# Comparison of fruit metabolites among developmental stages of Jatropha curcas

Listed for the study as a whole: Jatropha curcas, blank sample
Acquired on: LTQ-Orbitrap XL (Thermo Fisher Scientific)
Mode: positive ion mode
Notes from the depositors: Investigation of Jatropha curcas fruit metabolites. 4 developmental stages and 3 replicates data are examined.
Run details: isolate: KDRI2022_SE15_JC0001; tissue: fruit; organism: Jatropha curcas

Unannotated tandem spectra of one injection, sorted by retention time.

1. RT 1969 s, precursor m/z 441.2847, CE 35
mz: [405.213, 423.073]
height: [0.999, 1.000]

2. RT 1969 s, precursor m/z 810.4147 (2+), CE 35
mz: [308.228, 456.126, 666.074, 667.050, 680.059, 681.067, 722.617, 723.571, 728.055, 736.315, 737.061, 738.138, 788.111, 789.116, 793.127, 794.138, 801.731, 802.520, 994.443, 995.508, 1065.421, 1066.431, 1164.461, 1165.517, 1166.639, 1221.524, 1222.578]
height: [0.048, 0.046, 0.236, 0.064, 0.822, 0.193, 0.241, 0.054, 0.074, 0.923, 1.000, 0.078, 0.222, 0.068, 0.101, 0.065, 0.254, 0.042, 0.077, 0.046, 0.121, 0.095, 0.318, 0.233, 0.071, 0.126, 0.073]

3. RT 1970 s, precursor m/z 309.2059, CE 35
mz: [273.181, 291.206]
height: [0.114, 1.000]

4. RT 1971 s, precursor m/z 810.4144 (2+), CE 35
mz: [666.122, 680.091, 681.139, 722.645, 723.551, 727.686, 736.394, 737.109, 787.837, 788.627, 793.332, 794.103, 801.824, 994.430, 995.321, 1065.468, 1066.451, 1164.456, 1165.503, 1166.513, 1221.486, 1222.528]
height: [0.229, 0.844, 0.152, 0.216, 0.042, 0.054, 0.979, 1.000, 0.160, 0.128, 0.113, 0.043, 0.215, 0.064, 0.042, 0.131, 0.077, 0.289, 0.180, 0.063, 0.109, 0.102]

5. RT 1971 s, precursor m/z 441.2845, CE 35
mz: [405.255, 423.092]
height: [0.994, 1.000]

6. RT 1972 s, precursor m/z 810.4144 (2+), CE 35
mz: [666.179, 666.984, 680.148, 681.060, 722.708, 736.605, 737.458, 788.195, 789.019, 793.982, 802.081, 803.042, 1065.491, 1066.401, 1164.460, 1165.470, 1166.562, 1221.555, 1222.498]
height: [0.147, 0.044, 0.582, 0.106, 0.124, 1.000, 0.253, 0.158, 0.056, 0.042, 0.605, 0.056, 0.075, 0.064, 0.179, 0.157, 0.043, 0.078, 0.076]

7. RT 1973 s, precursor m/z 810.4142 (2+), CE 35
mz: [666.096, 667.076, 680.093, 681.065, 722.361, 723.090, 727.725, 728.584, 736.376, 737.046, 738.139, 787.848, 788.476, 789.392, 793.244, 794.025, 801.841, 994.406, 1065.405, 1066.398, 1164.436, 1165.518, 1166.495, 1221.461, 1222.567]
height: [0.228, 0.062, 0.946, 0.172, 0.125, 0.122, 0.073, 0.042, 1.000, 0.997, 0.080, 0.136, 0.154, 0.047, 0.105, 0.065, 0.246, 0.082, 0.142, 0.067, 0.334, 0.218, 0.070, 0.161, 0.085]

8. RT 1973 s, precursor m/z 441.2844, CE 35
mz: [401.307, 405.248, 423.048]
height: [0.054, 1.000, 0.955]

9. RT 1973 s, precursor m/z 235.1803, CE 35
mz: [86.041, 87.082, 166.048]
height: [1.000, 0.060, 0.086]

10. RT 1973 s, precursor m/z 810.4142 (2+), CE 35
mz: [665.939, 666.577, 680.200, 680.998, 722.720, 723.632, 736.701, 737.487, 788.249, 789.032, 793.698, 801.826, 802.502, 995.350, 1065.448, 1066.443, 1164.402, 1165.415, 1166.522, 1221.472, 1222.531]
height: [0.080, 0.104, 0.577, 0.151, 0.150, 0.047, 1.000, 0.331, 0.143, 0.072, 0.057, 0.292, 0.442, 0.048, 0.068, 0.077, 0.129, 0.207, 0.073, 0.055, 0.094]

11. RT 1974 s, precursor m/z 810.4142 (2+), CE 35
mz: [666.120, 679.938, 680.606, 722.614, 736.561, 737.534, 788.059, 802.038, 994.398, 1065.409, 1066.470, 1164.461, 1165.499, 1166.523, 1221.499, 1222.475]
height: [0.136, 0.368, 0.236, 0.114, 1.000, 0.219, 0.162, 0.114, 0.045, 0.081, 0.045, 0.200, 0.110, 0.047, 0.073, 0.047]

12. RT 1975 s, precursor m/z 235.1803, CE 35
mz: [86.030, 87.094, 166.069]
height: [1.000, 0.056, 0.097]

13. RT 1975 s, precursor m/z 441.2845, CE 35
mz: [401.293, 405.215, 423.043]
height: [0.081, 0.994, 1.000]

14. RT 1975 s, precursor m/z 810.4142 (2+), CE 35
mz: [665.778, 666.508, 679.822, 680.511, 722.336, 723.162, 736.319, 737.043, 788.298, 788.995, 793.677, 801.819, 802.515, 994.391, 1065.458, 1066.462, 1164.458, 1165.463, 1166.482, 1221.462, 1222.513]
height: [0.075, 0.112, 0.295, 0.487, 0.059, 0.144, 0.504, 1.000, 0.172, 0.046, 0.055, 0.439, 0.322, 0.042, 0.082, 0.057, 0.205, 0.212, 0.059, 0.071, 0.096]

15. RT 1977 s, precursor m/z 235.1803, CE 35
mz: [86.054, 87.080, 166.059]
height: [1.000, 0.057, 0.091]

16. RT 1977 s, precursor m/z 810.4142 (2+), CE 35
mz: [308.171, 456.274, 666.092, 667.016, 680.092, 680.927, 681.548, 722.289, 723.085, 727.740, 728.572, 736.286, 737.047, 738.137, 787.813, 788.619, 793.134, 794.187, 801.786, 802.503, 994.369, 1065.466, 1066.500, 1164.434, 1165.509, 1166.499, 1221.495, 1222.566]
height: [0.043, 0.049, 0.210, 0.048, 0.727, 0.137, 0.047, 0.108, 0.120, 0.051, 0.042, 0.808, 1.000, 0.105, 0.163, 0.152, 0.068, 0.052, 0.446, 0.103, 0.054, 0.121, 0.048, 0.315, 0.203, 0.072, 0.120, 0.067]

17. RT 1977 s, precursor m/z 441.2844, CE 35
mz: [405.193, 423.084]
height: [0.946, 1.000]

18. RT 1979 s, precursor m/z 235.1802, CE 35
mz: [86.053, 166.067]
height: [1.000, 0.095]

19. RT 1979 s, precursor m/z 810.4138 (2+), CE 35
mz: [666.099, 679.908, 680.541, 722.623, 728.146, 736.597, 737.568, 788.143, 801.835, 802.523, 994.411, 1065.441, 1066.410, 1164.478, 1165.523, 1221.484, 1222.522]
height: [0.118, 0.276, 0.250, 0.119, 0.047, 1.000, 0.235, 0.158, 0.271, 0.085, 0.043, 0.067, 0.046, 0.183, 0.103, 0.067, 0.049]

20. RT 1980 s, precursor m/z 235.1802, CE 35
mz: [86.034, 166.149]
height: [1.000, 0.102]

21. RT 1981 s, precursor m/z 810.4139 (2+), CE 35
mz: [666.066, 680.074, 680.928, 681.665, 722.419, 723.167, 736.612, 737.472, 738.139, 788.106, 793.061, 801.764, 802.457, 994.330, 1065.414, 1066.409, 1164.381, 1165.495, 1166.588, 1221.481, 1222.581]
height: [0.124, 0.532, 0.088, 0.045, 0.083, 0.068, 1.000, 0.153, 0.062, 0.144, 0.052, 0.248, 0.067, 0.040, 0.076, 0.050, 0.203, 0.111, 0.042, 0.075, 0.065]

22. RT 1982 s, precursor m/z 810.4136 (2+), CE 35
mz: [308.178, 456.168, 665.931, 666.601, 680.061, 680.981, 722.278, 723.008, 727.660, 736.314, 737.125, 787.864, 788.679, 793.599, 801.840, 994.513, 1065.438, 1066.392, 1164.552, 1165.477, 1166.466, 1221.464, 1222.601]
height: [0.047, 0.046, 0.143, 0.102, 0.815, 0.159, 0.116, 0.167, 0.045, 0.922, 1.000, 0.183, 0.156, 0.136, 0.318, 0.081, 0.128, 0.062, 0.309, 0.210, 0.074, 0.138, 0.093]

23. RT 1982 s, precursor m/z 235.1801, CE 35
mz: [86.045, 87.115, 166.079]
height: [1.000, 0.053, 0.103]

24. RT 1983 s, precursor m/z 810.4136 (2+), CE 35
mz: [665.860, 666.593, 679.823, 680.527, 722.781, 736.456, 737.093, 738.020, 787.837, 788.507, 793.645, 801.823, 802.574, 994.413, 1065.458, 1066.430, 1164.507, 1165.493, 1166.446, 1221.539, 1222.527]
height: [0.088, 0.084, 0.384, 0.442, 0.208, 1.000, 0.694, 0.097, 0.111, 0.189, 0.082, 0.355, 0.065, 0.056, 0.108, 0.054, 0.285, 0.131, 0.061, 0.103, 0.064]

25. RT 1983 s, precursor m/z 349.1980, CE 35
mz: [137.081, 177.172, 221.232, 235.172, 245.269, 260.962, 263.161, 275.217, 279.125, 280.018, 307.173, 331.294]
height: [0.343, 0.074, 1.000, 0.655, 0.116, 0.046, 0.048, 0.044, 0.043, 0.041, 0.043, 0.933]

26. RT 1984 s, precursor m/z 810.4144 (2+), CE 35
mz: [666.050, 680.053, 681.092, 722.332, 723.094, 728.182, 736.563, 737.493, 788.047, 793.166, 794.033, 801.781, 1065.403, 1066.387, 1164.391, 1165.461, 1221.484, 1222.497]
height: [0.125, 0.513, 0.089, 0.075, 0.082, 0.056, 1.000, 0.209, 0.150, 0.053, 0.046, 0.147, 0.072, 0.045, 0.178, 0.115, 0.082, 0.060]

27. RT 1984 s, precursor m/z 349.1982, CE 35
mz: [113.133, 128.162, 135.015, 137.033, 138.083, 157.089, 159.174, 177.021, 221.097, 235.111, 236.136, 245.217, 254.731, 262.905, 273.189, 290.188, 291.227, 307.211, 308.259, 313.191, 331.283, 332.286, 339.363, 341.382]
height: [0.042, 0.053, 0.041, 0.329, 0.088, 0.044, 0.052, 0.070, 0.692, 0.495, 0.091, 0.107, 0.041, 0.106, 1.000, 0.321, 0.345, 0.053, 0.268, 0.087, 0.834, 0.461, 0.056, 0.225]

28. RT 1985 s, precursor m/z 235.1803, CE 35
mz: [86.056, 87.095, 166.039]
height: [1.000, 0.055, 0.091]

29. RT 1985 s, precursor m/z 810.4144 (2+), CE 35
mz: [666.239, 667.001, 680.139, 681.125, 722.402, 723.252, 727.735, 736.329, 737.048, 737.949, 788.186, 788.977, 793.654, 801.873, 802.528, 1065.547, 1066.524, 1164.456, 1165.498, 1166.515, 1221.499, 1222.576]
height: [0.169, 0.040, 0.704, 0.135, 0.075, 0.134, 0.040, 0.461, 1.000, 0.045, 0.164, 0.068, 0.065, 0.458, 0.378, 0.123, 0.065, 0.217, 0.205, 0.078, 0.104, 0.102]

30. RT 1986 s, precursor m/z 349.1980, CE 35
mz: [113.081, 128.151, 137.095, 138.083, 155.103, 159.134, 170.088, 177.210, 195.137, 221.115, 222.143, 233.265, 235.158, 236.082, 237.097, 245.196, 255.252, 272.330, 273.314, 275.162, 290.151, 291.261, 307.271, 308.226, 314.307, 331.241, 332.236, 341.361]
height: [0.043, 0.070, 0.267, 0.107, 0.041, 0.048, 0.067, 0.089, 0.049, 0.623, 0.093, 0.050, 0.480, 0.054, 0.044, 0.045, 0.068, 0.101, 1.000, 0.051, 0.309, 0.380, 0.054, 0.185, 0.061, 0.466, 0.385, 0.182]
